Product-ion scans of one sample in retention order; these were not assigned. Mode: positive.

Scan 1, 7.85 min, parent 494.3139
   peak_mz  rel. int.
---------------------
   89.0610         12
   97.8956         17
  116.9933         10
  119.0889         13
  131.0570         12
  133.0848         91
  135.0780         12
  147.0447         12
  151.1376         13
  170.1865         10
  171.1362        100
  173.0293         12
  177.1075         12
  184.1098         12
  185.1654         10
  199.0257         15
  199.1100         14
  199.1649         10
  219.1381         24
  227.1310         17
  227.2007         70
  255.2260         14
  267.2671         17
  297.2721         34
  298.2826         28
  299.2927         15
  309.1897         13
  309.2743         14
  311.2986         81
  312.2895         12
  393.3008         12
  453.3315         12
  473.3405         12
  492.3587         11
  492.3935         18
  494.3170         76

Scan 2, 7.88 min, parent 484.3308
   peak_mz  rel. int.
---------------------
   95.0843          7
  111.0764          8
  111.1186          8
  115.1101          8
  123.1217          8
  133.0844          6
  165.1721          6
  171.0612          8
  171.1236         11
  177.0956          6
  210.1174          9
  221.1902          8
  227.2025          8
  231.1987         11
  243.1499          6
  249.2574         12
  257.0482          7
  264.9642          6
  267.2480          7
  267.2681          9
  284.2748          9
  285.2643          9
  311.2951        100
  312.2551          7
  312.3079         14
  351.2098          6
  377.1800          9
  419.2174          6
  443.2516          5
  457.2774          6
  469.3179          8
  481.2369         10
  481.2922          9
  481.3445         13
  482.2573          7
  482.3566         14

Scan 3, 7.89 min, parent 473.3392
   peak_mz  rel. int.
---------------------
   89.0597         43
  107.0721          6
  117.0902          8
  133.0839         21
  142.0891          4
  143.1086          4
  149.1315          6
  171.1362          9
  175.1337          5
  177.1124         13
  199.1648          5
  221.1446          9
  227.1985         14
  259.0568          5
  283.2670          9
  311.2947        100
  312.3001         20
  313.3018         16
  470.3526         16
  471.3383         15

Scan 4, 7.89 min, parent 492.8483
   peak_mz  rel. int.
---------------------
   89.0594         20
  133.0869         19
  177.1172          6
  311.2950        100
  312.2976         16

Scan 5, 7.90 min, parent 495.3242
   peak_mz  rel. int.
---------------------
   89.0589         19
  133.0854         19
  177.1132          6
  311.2944        100
  312.2979         20
  495.3234         96

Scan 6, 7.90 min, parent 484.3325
   peak_mz  rel. int.
---------------------
   89.0606          9
  109.1050          5
  311.2942        100
  312.2999         13

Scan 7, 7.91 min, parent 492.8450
   peak_mz  rel. int.
---------------------
   89.0592         23
  133.0871         25
  221.1385          9
  255.2357          5
  311.2951        100
  312.2980         16

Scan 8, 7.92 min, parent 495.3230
   peak_mz  rel. int.
---------------------
   89.0596          7
  133.0872          5
  155.1031          4
  177.1146          6
  188.1047          2
  221.1391          2
  311.2957         43
  312.2982         13
  313.2998          3
  495.3233        100

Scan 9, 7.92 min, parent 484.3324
   peak_mz  rel. int.
---------------------
   85.0996          4
   89.0559         10
  133.0872          9
  144.0785          5
  166.0940          4
  210.1165          5
  267.2677          8
  311.2947        100
  312.2994         22
  313.3082          6
  481.2716          6

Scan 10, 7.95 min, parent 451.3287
   peak_mz  rel. int.
---------------------
   81.0675          6
   82.0718          5
   89.0585         61
   98.9829         15
   99.0762          6
  109.0987          8
  133.0869         21
  134.0914          6
  150.0904          4
  161.1234          6
  175.0932          5
  177.1120         43
  178.1149          4
  183.1608          5
  183.1774          6
  201.9600          7
  221.1406          8
  223.1438          6
  227.1429          5
  227.1982          5
  229.2029          4
  249.2646          4
  250.2463          4
  269.2642          4
  295.2430          5
  311.2954        100
  312.2366          5
  312.2996         20
  313.2956          8
  314.3013          4
  393.3127          5
  448.3618          6
  449.3270          5

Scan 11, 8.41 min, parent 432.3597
   peak_mz  rel. int.
---------------------
   98.9838         33
  116.9950          5
  136.0879          7
  145.0964          4
  151.0737         21
  152.0815         12
  164.0832         47
  175.1138          5
  189.0952         18
  190.9128          4
  191.1075        100
  192.1116         26
  205.1629          5
  414.3483         14
  417.3721          4
  430.2787          5
  432.3583         85

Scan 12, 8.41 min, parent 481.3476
   peak_mz  rel. int.
---------------------
   83.0882          5
   87.0439         12
  117.0911          3
  145.0891          5
  163.1091          6
  171.0145          4
  191.1510          3
  191.1778          6
  198.1440          4
  199.1580          6
  200.1096          5
  206.1154          4
  256.2158          5
  267.1680          5
  307.2264          4
  337.2584          3
  425.3737          4
  439.3128          4
  445.2793          5
  463.1180          4
  475.8225          5
  479.2124          3
  479.3265          4
  481.3496        100

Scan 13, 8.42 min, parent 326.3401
   peak_mz  rel. int.
---------------------
   84.0807          6
   98.9845         12
  131.8790          8
  177.1152          5
  183.1024          5
  187.1467          4
  201.1666          4
  211.1457          6
  269.2694          6
  270.3200          5
  284.2986         31
  285.3022          5
  310.3134          7
  324.3145          8
  326.3442        100

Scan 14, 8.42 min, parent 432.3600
   peak_mz  rel. int.
---------------------
   81.0700          6
   98.9845         25
  151.0755         13
  152.0823         10
  164.0838         29
  189.0898         12
  191.1071        100
  192.1107         26
  217.1222          5
  414.3440          7
  415.3609          6
  432.3588         73

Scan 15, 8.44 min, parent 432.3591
   peak_mz  rel. int.
---------------------
   81.0693          7
   98.9837         39
  151.0763         16
  152.0823         12
  163.0740          6
  164.0823         25
  165.0891          5
  189.0920         19
  191.1067        100
  192.1116         18
  203.1100          5
  414.3509          8
  432.3580         97

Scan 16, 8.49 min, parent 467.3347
   peak_mz  rel. int.
---------------------
   83.0847          7
   89.0587          5
   98.9848          3
  126.0200          6
  133.0848          3
  135.1174          5
  151.0950          5
  167.0657          4
  175.0753          4
  179.1201          5
  199.1551          5
  218.1965          4
  227.0513          4
  227.2054          7
  232.1747          5
  243.2025          4
  245.1846          6
  262.0816          4
  298.2367          5
  341.2647          7
  341.3138          4
  341.3456          4
  349.6663          4
  367.3645          5
  374.3119          4
  407.3676          3
  409.1848          4
  423.9568          4
  429.3790          5
  453.3215          4
  464.3745          4
  465.2597          5
  465.2856          5
  465.3684          7
  465.7568          5
  467.3297        100

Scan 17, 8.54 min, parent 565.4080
   peak_mz  rel. int.
---------------------
   86.0585          5
   87.0408          4
   95.0869          5
  101.0928          4
  140.1133          7
  151.1512          5
  160.1246          4
  161.1194          5
  171.1366          6
  173.1567          6
  175.1381          5
  188.1514          4
  195.1155          4
  223.9499          6
  227.2104         10
  248.1145          4
  264.2360          5
  282.2810         12
  283.2672          9
  293.2064          5
  309.3292          6
  310.3130         14
  311.2948         28
  312.2973         10
  320.2213          6
  352.2438          8
  410.3341          6
  420.4006          6
  498.4178          4
  544.4783          4
  546.4609          4
  562.3462          4
  562.4594          4
  562.5068          7
  563.3259          6
  565.4097        100

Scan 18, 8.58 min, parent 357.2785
   peak_mz  rel. int.
---------------------
   81.0696          8
   86.0609          9
   89.0620         21
  101.0584          7
  107.0702         18
  107.0867         14
  117.0727         12
  123.1175          9
  130.0677         14
  133.0999         22
  135.1121         11
  147.1160         10
  157.1028         11
  159.1155          9
  161.1350         13
  167.1128         10
  185.1359         11
  187.1513         12
  188.1084          9
  196.1248         13
  201.1552         10
  204.1874         10
  207.1413         12
  211.1503         13
  235.1871         10
  247.1673         12
  257.1927          8
  261.1884         14
  289.2062         11
  300.2948         13
  310.3083         14
  321.2595          9
  340.3511          8
  351.9440         13
  355.2191          9
  357.2745        100

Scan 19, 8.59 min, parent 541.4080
   peak_mz  rel. int.
---------------------
  171.1362          5
  187.1481          6
  189.1128          7
  199.1636          5
  225.0442         11
  227.2049         14
  242.9478          6
  243.2306          5
  248.2103          5
  251.1258          5
  257.2678          5
  264.8829          6
  282.2761         11
  283.2971          6
  284.2942         12
  289.2076          8
  299.3017          8
  300.2821          5
  313.3041          5
  332.9303          5
  335.2584          5
  340.2975          5
  355.3149          5
  356.0797          5
  373.0975          5
  383.3344          5
  450.9619          5
  459.3707          5
  467.3160          7
  478.3319          7
  538.5262          5
  538.5787          6
  539.2654          7
  539.3966          7
  539.5353         13
  541.4122        100

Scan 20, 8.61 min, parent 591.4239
   peak_mz  rel. int.
---------------------
   85.0999          6
   86.0588          7
  109.1022          7
  115.1129         10
  117.0901         25
  133.0771          6
  166.1557          4
  173.1548         15
  174.1630          6
  175.1316         11
  203.1259          5
  227.1963          8
  247.1666          5
  249.8266          7
  279.2298          5
  291.2124          8
  299.2382          5
  309.3273          5
  310.3151          6
  311.2852          9
  352.2466          8
  384.3119          4
  415.2701          5
  442.8536          6
  547.3546          5
  571.4632          6
  572.4719          8
  573.5115          5
  573.8250          6
  588.3874        100
  588.8055         11
  588.8884         69
  589.3967         12
  589.4353          8
  589.8990          9
  591.4255         50

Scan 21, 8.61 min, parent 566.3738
   peak_mz  rel. int.
---------------------
   81.0684          6
  107.0675          4
  117.0911          7
  131.0708          8
  140.1141          5
  145.0857          4
  157.1221          4
  175.1257          4
  177.1091          4
  183.1749          5
  199.1208          5
  199.1688          6
  200.1069          4
  200.1594          4
  224.1778          7
  227.1645          7
  227.2006         66
  228.2025         16
  233.1795          9
  239.1946          4
  255.2299          7
  271.2362          7
  282.2839          9
  291.2162          7
  292.1827          6
  298.2683          5
  299.3089          7
  301.1937          4
  309.3333          9
  310.3130         10
  311.3158          6
  323.2046          5
  562.9730          5
  563.8926          6
  563.9368          7
  566.3701        100

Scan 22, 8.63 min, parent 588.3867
   peak_mz  rel. int.
---------------------
   86.0938         10
   87.0446         10
  110.1066          9
  115.1141         54
  117.0899         78
  117.1221          9
  157.1134          8
  166.0874          8
  173.1527         47
  174.1432         10
  175.1349         38
  185.1314          9
  191.7986          8
  200.1839          9
  227.1987         22
  230.2107          8
  231.1909         10
  233.1745         22
  255.2297          8
  283.2658         10
  290.0060          8
  298.1685          9
  310.3022         10
  311.2935         17
  334.2391         15
  357.2591          8
  411.9890          9
  455.9817         12
  558.0129         56
  559.0150         13
  571.4698         15
  585.9130          8
  586.0530         38
  586.4124          9
  586.4722          9
  588.3889        100

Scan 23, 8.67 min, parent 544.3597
   peak_mz  rel. int.
---------------------
  117.0883          7
  133.0861          9
  138.1176          4
  149.1306          5
  175.1501          5
  177.1118          5
  183.1104          5
  204.1580          9
  215.1485          8
  227.1994         31
  233.1771          6
  243.1967          5
  243.9271          4
  270.2756          7
  278.2069          5
  281.2231          4
  291.2155          5
  292.2170          6
  317.1129          6
  323.2623          6
  331.2241          4
  349.2592          6
  359.3271          5
  373.3394          6
  375.1082          5
  409.2714          9
  471.2830          5
  493.9889          6
  523.4432          7
  524.5013         10
  524.5486          6
  535.3629          6
  541.8844          6
  542.6865          8
  544.3640        100

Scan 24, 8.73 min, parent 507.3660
   peak_mz  rel. int.
---------------------
   98.9819          5
  147.1186          6
  152.1531          5
  205.2025          9
  214.1169          7
  226.2267          8
  227.2007         22
  241.1901          4
  256.2380          4
  256.2594          5
  261.1297          6
  271.0990          6
  282.2878          4
  391.3613          4
  396.2954          4
  402.2335          8
  445.3907         11
  458.2832          4
  470.3227          5
  488.4400          5
  492.2820          4
  504.3013          5
  504.4138          4
  505.3478         20
  505.3968          4
  507.3696        100

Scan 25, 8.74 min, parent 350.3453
   peak_mz  rel. int.
---------------------
  109.1014          5
  139.0874          6
  145.1017          8
  179.1481         13
  227.2029          7
  348.2804          5
  350.3418        100

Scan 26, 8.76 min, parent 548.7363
   peak_mz  rel. int.
---------------------
   81.0682          7
   87.0428          7
   89.0574          8
   97.1026         10
  117.0920         43
  119.0815         10
  145.0972          9
  148.1272          8
  175.1298         16
  177.1155          7
  198.8226          8
  199.1692         51
  200.1706          8
  215.1658          6
  227.2020        100
  235.1763          8
  237.2220          6
  262.1881          8
  283.0681          7
  286.2109         10
  293.2420          8
  297.1909          7
  299.2004          7
  311.2899         14
  313.0135          7
  332.7952          7
  419.3053          8
  433.2488          7
  485.0849          9
  494.0027          7
  528.4745          9
  529.3932          7
  532.4455          8
  545.3614         10
  546.4355          8
  546.4806          7

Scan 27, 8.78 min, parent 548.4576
   peak_mz  rel. int.
---------------------
   99.0804         42
  117.0888         81
  118.0914         22
  129.0702         16
  133.1374         25
  135.1136         18
  153.0692         15
  157.1218         32
  171.1381        100
  175.1356         44
  176.1376         20
  177.1176         17
  199.1682         80
  200.1746         22
  204.1508         15
  216.1742         15
  227.2012         88
  231.1586         17
  233.1783         16
  234.1759         20
  237.1214         19
  252.1419         15
  255.2387         27
  280.2315         19
  282.2836         16
  307.0858         19
  311.2948         33
  349.2567         16
  358.1759         19
  378.4229         19
  387.2769         14
  464.1879         20
  531.4212         24
  531.5168         15
  546.3867         23
  548.4594         31

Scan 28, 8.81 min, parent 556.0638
   peak_mz  rel. int.
---------------------
  117.0906         28
  157.1019          5
  175.1322         18
  186.1254         13
  215.1478         12
  536.5004          4
  553.4051        100
  553.8446          6
  554.4056         56

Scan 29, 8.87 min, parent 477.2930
   peak_mz  rel. int.
---------------------
   98.9847        100
  116.9947          8
  117.0881          8
  123.1178          9
  129.0675          9
  133.1026          6
  147.1223          9
  253.0420          8
  309.1044          7
  310.1087          7
  317.2352          8
  347.3193          8
  363.1763         12
  384.1683          6
  419.2418          6
  421.2332         23
  422.2253          6
  423.2213          6
  432.3861          9
  435.3219          5
  435.3577         10
  439.2400          5
  474.3114          7
  474.4141          6
  475.3064          8
  475.3907          9
  477.2962          5

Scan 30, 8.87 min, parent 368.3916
   peak_mz  rel. int.
---------------------
  112.1186          6
  183.1852          8
  218.7441          7
  239.1464          8
  256.2693          7
  301.2505          5
  327.3250          4
  349.3100          5
  350.2760          5
  368.3889        100

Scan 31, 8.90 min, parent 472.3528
   peak_mz  rel. int.
---------------------
   85.0260         30
   98.9846        100
  115.0586         33
  137.0074         40
  142.0759         57
  149.1141         35
  153.0728         59
  158.1104         41
  159.1180         35
  162.9039         27
  165.0927         33
  171.0152         36
  189.0915         38
  201.1264         43
  218.1277         28
  219.1374         37
  223.0507         33
  252.1955         36
  282.2828         37
  303.3079         20
  336.2819         49
  425.3771         26
  431.3532         27
  453.3624         35
  470.4657         20

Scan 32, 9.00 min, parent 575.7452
   peak_mz  rel. int.
---------------------
   81.0317         26
   82.0364         12
   93.0712          9
  115.0753         32
  117.0908        100
  118.0953         29
  137.1084          9
  137.1365         12
  146.1115         16
  157.0976         11
  165.1258         15
  175.1333         91
  176.1381         25
  182.8005         14
  186.1222         17
  202.1191         12
  203.1847         10
  204.1518         46
  215.1422         20
  233.1696         26
  234.1714         14
  244.1500         10
  291.2191         31
  309.2284         17
  313.1949         23
  349.2643         15
  352.2569         10
  429.2928         11
  505.3330         14
  554.5406         11
  558.4257         10
  559.4663         17
  561.4838         12
  573.3574         13
  573.3893         17
  573.5211         13

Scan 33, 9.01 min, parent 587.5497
   peak_mz  rel. int.
---------------------
   86.1060          4
   87.0460          7
  101.0640          6
  117.0927         17
  124.0090          5
  168.8235          6
  173.1563          4
  175.1286          9
  185.9827          5
  227.1701          5
  228.2081          6
  235.8418          4
  242.9308          7
  255.2403          5
  266.9323          5
  280.1751          5
  281.3041          5
  285.9537          5
  293.2046          6
  314.1961          5
  334.2293          6
  335.2499          5
  366.2690          5
  393.9768          5
  485.3036          4
  531.3901          5
  544.0630          5
  558.0184         16
  559.0258          6
  568.5704          7
  570.4727          4
  584.5169          4
  584.9949          6
  585.4297          7
  585.5980          6
  587.5527        100

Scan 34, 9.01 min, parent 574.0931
   peak_mz  rel. int.
---------------------
   87.0425         22
   99.0765          6
  117.0913        100
  119.0876          6
  121.0909          7
  131.0326          7
  140.0690          7
  166.1254          7
  175.1355         53
  175.1647          8
  186.1239         14
  215.1439         31
  221.1571          8
  233.1730         26
  237.1697          6
  244.1669          8
  259.1376          9
  261.1802          8
  273.1937         10
  291.2214         13
  295.1841          7
  302.2030          6
  311.1954          7
  313.2008         14
  372.2577          6
  407.9503          6
  505.3241          8
  527.3637         10
  550.6956          9
  557.4479          6
  559.4700          6
  560.4680          7
  561.3620         11
  571.4102         20
  572.0246         34

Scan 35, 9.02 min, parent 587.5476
   peak_mz  rel. int.
---------------------
   87.0425          3
  109.1023          4
  110.9874          3
  115.0723          3
  124.0055          5
  137.1049          4
  170.0229          3
  215.1308          3
  217.1467          3
  221.1544          3
  227.2112          3
  228.1367          3
  228.9055          3
  246.3049          4
  255.2281          7
  301.3231          4
  310.3179          4
  331.3376          3
  331.7422          4
  366.2774          3
  402.2810          3
  475.9851          8
  509.2622          3
  531.2443          3
  538.0054          3
  551.4930          4
  558.0181         20
  568.5546          3
  584.4333          4
  585.3932          3
  585.4729         19
  587.5513        100

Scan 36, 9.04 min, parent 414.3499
   peak_mz  rel. int.
---------------------
   87.0459          7
  119.0864         20
  133.1000          7
  149.1350          6
  150.0685         13
  151.0758        100
  152.0805         15
  164.0825          7
  173.1227          7
  175.0752          5
  177.0935         21
  184.8885          5
  191.1038         25
  205.1217         11
  212.1186          4
  213.1592          7
  228.1888          8
  237.1670          6
  276.2034          5
  279.1234          6
  303.2348          5
  313.2498          9
  344.2725          5
  397.3005          6
  401.3154          5
  411.3649          6
  412.1898          9
  412.2419          9
  414.3449         56

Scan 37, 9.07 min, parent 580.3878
   peak_mz  rel. int.
---------------------
   81.0711         11
   87.0432          9
  114.0624          6
  117.0891         17
  135.1032          7
  147.1129          6
  173.1156          9
  175.1318         13
  179.1502         10
  215.1058          7
  215.1463         14
  227.2002         14
  233.1730         14
  247.7815          8
  255.2450         10
  273.1877          8
  277.2121          8
  281.2526          8
  281.3035          8
  282.2827         12
  295.2313         10
  296.2959          6
  310.3056         10
  311.1474          6
  345.2320          6
  352.7591         10
  353.2550         11
  447.3003          8
  521.4310          6
  554.3641          6
  576.1891          7
  577.4778         10
  578.3610          7
  580.3931        100

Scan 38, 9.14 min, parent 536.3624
   peak_mz  rel. int.
---------------------
   87.0418          8
   99.1166          6
  100.0800          9
  156.0710          6
  167.0508          8
  173.1405          8
  192.0809          6
  198.9109          6
  211.2022          6
  227.1246          9
  227.1954         11
  229.1534          7
  239.1118          7
  254.2522         11
  256.2329          6
  256.2648          8
  267.1739          9
  275.2121         10
  281.0531          6
  281.2895          7
  282.2455         10
  282.2788        100
  283.2822         22
  299.3033          8
  310.3056          6
  344.2944          6
  355.0726         17
  359.8414         10
  371.1052         13
  372.3350          7
  431.3540          6
  435.3867          9
  453.3026          6
  489.7943          8
  517.4529          8
  536.3583         45

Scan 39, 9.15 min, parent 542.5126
   peak_mz  rel. int.
---------------------
   81.0690          9
   97.0990          8
  117.0872          5
  133.0884          5
  179.0210          8
  199.1892          5
  237.2319          9
  238.2081          4
  240.2650          5
  252.2677         13
  253.2700          7
  256.2632          4
  270.1261          4
  270.2792         47
  271.2812         21
  282.2497          4
  282.2790         11
  289.2939          8
  302.3124          5
  311.2964          5
  312.2719          5
  314.2645          5
  318.2972          5
  319.3044          4
  476.3080          5
  476.3878          5
  488.4823          4
  506.2624          6
  506.4868         25
  524.2579          4
  524.5043         57
  525.5079         24
  540.4303          6
  540.4777         10
  540.5250         13
  542.5189        100

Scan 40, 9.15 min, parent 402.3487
   peak_mz  rel. int.
---------------------
   87.0404          9
  107.0482          6
  133.1003          4
  136.0486         17
  137.0592         39
  138.0639         17
  163.0774         10
  177.0914         52
  178.0953          6
  186.1304          4
  217.1860          5
  219.1330          8
  220.1133          5
  227.1244          4
  227.2093          4
  232.8259          4
  239.1781          4
  295.7923          3
  313.0768          5
  331.0489          6
  332.2598          3
  352.3758          3
  386.3448          5
  399.3320          3
  400.2447          3
  400.2798          7
  402.3480        100

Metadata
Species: Homo sapiens
Mass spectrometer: maXis
Study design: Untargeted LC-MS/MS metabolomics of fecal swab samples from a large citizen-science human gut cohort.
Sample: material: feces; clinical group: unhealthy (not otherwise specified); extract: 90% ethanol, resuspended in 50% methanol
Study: AmericanGut3K dataset
Tags: Fecal
